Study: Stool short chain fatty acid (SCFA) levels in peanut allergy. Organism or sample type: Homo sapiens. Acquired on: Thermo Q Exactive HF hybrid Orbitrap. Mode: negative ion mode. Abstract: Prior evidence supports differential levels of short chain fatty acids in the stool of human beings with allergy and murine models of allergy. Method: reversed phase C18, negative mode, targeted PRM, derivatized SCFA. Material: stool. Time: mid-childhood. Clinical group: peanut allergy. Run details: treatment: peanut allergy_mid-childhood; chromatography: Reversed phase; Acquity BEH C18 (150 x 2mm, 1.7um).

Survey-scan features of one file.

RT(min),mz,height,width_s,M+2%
5.28,299.850,7.2e3,5,-
5.28,186.911,7.1e3,15,-
5.28,174.933,6.4e3,2,-
5.29,282.073,3.1e4,3,-
5.29,321.942,8.3e3,4,-
5.29,183.914,7.2e3,9,-
5.29,209.012,6.9e3,10,-
5.29,417.925,6.6e3,5,-
5.29,167.836,1.3e4,15,-
5.29,247.890,8.1e3,7,-
5.29,213.076,7.4e3,7,-
5.29,373.905,7.4e3,6,-
5.29,356.830,7.9e3,5,-
5.29,312.935,7.2e3,7,-
5.30,174.996,1.8e4,8,-
5.30,235.990,1.1e4,33,-
5.30,187.013,1.1e4,32,-
5.30,168.835,9.5e3,14,-
5.30,237.897,8.5e3,19,-
5.30,274.960,7.7e3,9,-
5.30,271.907,7.5e3,6,-
5.30,196.894,7.4e3,15,-
5.30,179.034,7.3e3,3,-
5.30,345.864,7.2e3,5,-
5.30,313.880,7.0e3,5,-
5.30,301.075,6.6e3,3,-
5.30,238.880,6.6e3,3,-
5.30,243.011,6.3e3,3,-
5.30,306.877,7.9e3,3,-
5.30,181.931,7.5e3,11,-
5.30,265.910,7.5e3,14,-
5.30,369.861,7.4e3,6,-
5.30,151.039,6.9e3,9,-
5.31,456.249,1.6e4,3,-
5.31,219.845,8.8e3,11,-
5.31,423.843,7.6e3,6,-
5.31,366.874,6.7e3,6,-
5.31,170.832,1.5e4,14,-
5.31,201.076,1.3e4,82,-
5.31,180.929,1.2e4,11,-
5.31,483.268,9.7e3,2,-
5.31,187.888,8.2e3,6,-
5.31,171.019,8.1e3,2,-
5.31,462.879,7.6e3,7,-
5.31,165.893,7.4e3,3,-
5.31,258.892,6.5e3,5,-
5.32,175.060,1.0e4,13,-
5.32,384.862,9.4e3,15,-
5.32,243.087,9.4e3,25,-
5.32,488.260,8.6e3,2,-
5.32,433.836,7.0e3,13,-
5.33,348.167,1.2e4,4,-
5.33,353.202,8.6e3,2,-
5.33,188.887,7.8e3,15,-
5.33,163.039,7.8e3,4,-
5.33,390.115,9.0e3,2,-
5.33,359.147,8.8e3,2,-
5.33,172.829,7.8e3,4,-
5.33,191.930,7.3e3,7,-
5.34,159.102,8.7e3,15,-
5.34,299.850,7.3e3,2,-
5.34,242.887,6.3e3,1,-
5.34,199.097,7.6e3,4,-
5.34,312.875,7.6e3,13,-
5.35,350.183,9.2e3,1,-
5.35,344.110,8.7e3,3,-
5.35,306.858,8.6e3,13,-
5.35,292.900,8.3e3,6,-
5.35,333.915,7.8e3,12,-
5.35,214.144,7.1e3,10,-
5.35,226.899,6.8e3,3,-
5.35,304.089,2.8e4,3,-
5.35,346.115,1.0e4,3,-
5.35,237.956,9.1e3,8,-
5.35,231.087,7.8e3,9,-
5.35,239.935,7.7e3,16,-
5.35,163.940,7.2e3,2,-
5.35,284.906,6.3e3,2,-
5.36,238.083,1.2e4,3,-
5.36,306.087,8.7e3,2,-
5.36,336.100,7.1e3,3,-
5.36,246.923,6.9e3,13,-
5.36,340.877,6.6e3,3,-
5.36,328.090,2.2e4,3,-
5.36,301.071,9.9e3,3,-
5.36,168.947,6.8e3,4,-
5.36,152.883,6.7e3,5,-
5.37,201.905,7.7e3,11,-
5.37,323.900,7.2e3,10,-
5.37,377.857,6.7e3,7,-
5.37,282.953,6.7e3,4,-
5.37,350.924,6.3e3,4,-
5.37,181.931,6.8e3,2,-
5.37,174.997,1.2e4,2,-
5.37,469.913,9.4e3,11,-
5.39,345.864,6.6e3,6,-
5.39,214.883,6.4e3,2,-
5.39,290.053,2.0e4,3,-
5.39,172.867,1.0e4,17,-
5.39,299.850,7.3e3,2,-
5.39,183.914,7.3e3,1,-
5.39,271.119,6.9e3,5,-
5.40,235.861,9.1e3,11,-
5.40,410.812,7.2e3,3,-
5.40,324.942,7.0e3,2,-
5.40,198.922,7.0e3,4,-
5.40,250.915,6.8e3,13,-
5.40,259.909,6.5e3,3,-
5.40,174.914,1.8e4,11,-
5.41,237.956,7.1e3,5,-
5.41,356.830,6.3e3,2,-
5.41,366.178,1.0e4,2,-
5.41,267.923,9.5e3,28,-
5.41,284.916,8.2e3,10,-
5.41,341.905,7.6e3,5,-
5.42,383.851,8.4e3,17,-
5.42,214.144,7.9e3,2,-
5.42,258.892,7.3e3,2,-
5.43,212.886,9.4e3,30,-
5.43,312.935,8.2e3,6,-
5.43,306.877,6.8e3,2,-
5.43,163.940,6.8e3,4,-
5.43,358.861,1.4e4,36,-
5.43,164.045,8.2e3,7,-
5.43,317.922,6.9e3,14,-
5.44,364.877,1.4e4,32,-
5.44,385.880,1.1e4,66,-
5.44,257.049,7.2e3,4,-
5.45,386.906,1.5e4,4,-
5.45,180.929,1.0e4,4,-
5.45,384.909,1.2e4,4,-
5.46,414.995,2.8e4,3,-
5.46,344.026,2.7e4,3,-
5.46,303.993,1.6e4,4,-
5.46,343.996,1.5e4,3,-
5.46,227.075,1.5e4,3,-
5.46,464.978,1.4e4,3,-
5.46,390.032,1.2e4,3,-
5.46,352.011,1.2e4,3,-
5.46,324.953,1.2e4,5,-
5.46,494.936,9.4e3,2,-
5.46,187.888,6.9e3,3,-
5.46,301.075,6.5e3,4,-
5.47,358.961,3.2e4,4,-
5.47,338.048,2.8e4,3,-
5.47,309.045,2.6e4,3,-
5.47,396.019,2.0e4,3,-
5.47,404.966,1.9e4,4,-
5.47,323.992,1.6e4,3,-
5.47,378.006,1.5e4,3,-
5.47,360.958,1.4e4,3,-
5.47,406.048,1.3e4,3,-
5.47,261.041,1.2e4,2,-
5.47,305.991,1.1e4,3,-
5.47,386.042,1.1e4,3,-
5.47,195.063,8.9e3,2,-
5.47,327.988,8.4e3,2,-
5.47,382.025,6.7e3,2,-
5.47,394.938,2.4e4,5,-
5.47,328.031,2.3e4,4,-
5.47,422.013,2.1e4,3,-
5.47,325.992,1.9e4,4,-
5.47,428.029,1.8e4,2,-
5.47,350.929,1.6e4,4,-
5.47,426.948,1.6e4,3,-
5.47,412.004,1.5e4,2,-
5.47,342.003,1.5e4,4,-
5.47,344.017,1.3e4,3,-
5.47,254.905,9.9e3,9,-
5.47,223.059,9.6e3,3,-
5.47,380.003,9.3e3,3,-
5.47,203.092,8.8e3,8,-
5.47,400.909,8.3e3,12,-
5.47,319.889,8.1e3,14,-
5.47,261.851,7.8e3,12,-
5.47,385.990,6.7e3,2,-
5.47,352.912,6.7e3,7,-
5.47,385.939,6.5e3,3,-
5.48,399.987,2.2e4,3,-
5.48,288.060,1.3e4,4,-
5.48,315.964,1.2e4,3,-
5.48,155.873,1.2e4,87,-
5.48,314.037,1.1e4,3,-
5.48,293.052,1.0e4,3,-
5.48,366.994,1.0e4,3,-
5.48,179.997,8.9e3,4,-
5.48,306.990,7.9e3,3,-
5.48,348.932,1.8e4,5,-
5.48,406.035,9.8e3,3,-
5.48,430.928,7.0e3,3,-
5.49,174.997,1.8e4,7,-
5.49,396.935,1.4e4,5,-
5.49,360.858,1.3e4,22,-
5.49,391.897,1.0e4,56,-
5.49,199.097,8.4e3,16,-
5.49,312.935,7.2e3,6,-
5.49,273.098,1.2e4,49,-
5.49,181.016,1.1e4,14,-
5.49,159.981,9.0e3,5,-
5.49,288.914,8.9e3,5,-
